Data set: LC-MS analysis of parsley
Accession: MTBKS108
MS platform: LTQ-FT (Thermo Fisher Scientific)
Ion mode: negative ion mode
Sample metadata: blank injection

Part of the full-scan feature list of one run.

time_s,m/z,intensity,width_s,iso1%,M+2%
5923,737.5061,2.3e3,45,-,-
5923,345.4601,1.1e3,32,-,-
5923,502.4679,1.1e3,32,-,-
5923,1205.9634,1.1e3,26,-,-
5923,942.8452,8.0e2,26,-,-
5925,789.6003,2.4e3,16,-,-
5925,412.2372,1.2e3,85,-,-
5925,371.2260,9.8e2,50,-,-
5925,643.3185,8.5e2,42,-,-
5925,1083.7725,7.8e2,26,-,-
5925,531.2121,7.7e2,48,-,-
5928,614.1256,2.6e3,26,-,-
5928,518.0932,2.0e3,310,-,-
5928,691.5176,2.0e3,61,47,-
5928,500.9770,1.9e3,34,-,-
5928,659.5286,1.3e3,69,-,-
5928,750.9933,1.2e3,120,-,-
5928,518.2651,1.1e3,11,-,-
5928,677.4848,1.1e3,98,-,-
5928,395.4542,9.6e2,16,-,-
5928,460.6076,9.3e2,37,-,-
5931,520.9682,1.1e3,88,-,-
5931,267.2331,1.0e3,29,-,-
5931,517.4731,8.9e2,45,-,-
5933,444.2451,2.6e3,32,-,-
5933,292.8913,1.2e3,203,-,-
5933,711.5354,1.1e3,77,-,-
5933,747.8728,9.8e2,26,-,-
5933,564.2790,9.4e2,61,-,-
5933,673.5079,7.5e2,16,-,-
5936,503.1990,1.1e3,45,-,-
5936,477.3261,8.4e2,11,-,-
5936,826.5068,7.3e2,27,-,-
5939,325.1471,1.4e3,16,-,-
5939,502.4951,1.4e3,27,-,-
5939,440.2871,1.2e3,56,-,-
5939,1032.8461,1.1e3,131,-,-
5939,521.0937,7.8e2,37,-,-
5941,544.2797,9.3e2,32,-,-
5944,1106.8054,1.6e3,30,-,-
5944,425.1840,1.0e3,21,-,-
5944,800.5144,7.9e2,35,-,-
5947,502.4842,1.7e3,27,-,-
5947,368.4916,1.6e3,13,-,-
5947,921.2074,1.6e3,16,-,-
5947,325.1406,1.3e3,16,-,-
5947,468.2336,1.1e3,82,-,-
5947,757.5231,7.8e2,27,-,-
5949,450.7891,1.3e3,50,-,-
5949,311.1685,1.1e3,48,-,-
5949,1076.7737,1.0e3,40,-,-
5949,809.4584,1.0e3,45,-,-
5949,527.0773,9.6e2,32,-,-
5949,481.4586,8.2e2,50,-,-
5952,408.2680,2.2e3,27,-,-
5952,446.2425,1.2e3,69,-,-
5952,683.1522,7.2e2,35,-,-
5955,453.2637,1.2e3,40,-,-
5955,1373.0909,1.1e3,32,-,-
5955,313.2383,1.1e3,112,-,-
5957,470.2612,2.1e3,117,-,-
5957,614.1788,1.2e3,24,-,-
5963,680.5494,2.4e3,98,-,-
5963,468.2356,1.3e3,30,-,-
5966,724.5303,1.1e3,64,-,-
5966,313.2384,8.7e2,27,-,-
5966,552.7597,8.7e2,24,-,-
5966,626.9692,7.2e2,30,-,-
5968,789.6382,2.1e3,19,-,-
5968,502.4997,1.6e3,16,-,-
5968,325.1497,1.5e3,24,-,-
5968,761.5961,8.7e2,16,-,-
5968,251.2534,8.6e2,22,-,-
5968,703.5738,7.2e2,22,-,-
5971,368.5026,1.4e3,24,-,-
5971,232.9246,1.3e3,107,-,-
5971,425.1940,1.1e3,19,-,-
5974,1105.4489,2.0e3,19,-,-
5974,515.4958,9.6e2,27,-,-
5974,499.2212,8.4e2,54,-,-
5974,790.4901,8.3e2,32,-,-
5974,690.5769,7.3e2,35,-,-
5976,425.1852,1.2e3,24,-,-
5976,368.4967,1.2e3,24,-,-
5976,1106.8391,1.1e3,11,-,-
5976,449.6614,8.4e2,22,-,-
5979,620.1814,1.4e3,43,-,-
5979,285.0287,1.1e3,176,-,-
5979,453.2516,7.7e2,35,-,-
5982,690.8702,9.3e2,16,-,-
5982,734.5318,8.6e2,40,-,-
5982,702.5419,8.1e2,35,-,-
5984,605.1766,1.8e3,120,-,-
5984,298.2473,1.0e3,16,-,-
5984,471.2196,9.6e2,32,-,-
5984,565.6115,9.3e2,24,-,-
5987,1105.4266,2.3e3,22,-,-
5987,368.4840,1.4e3,19,-,-
5990,446.2424,1.5e3,27,-,-
5990,643.5334,9.4e2,65,-,-
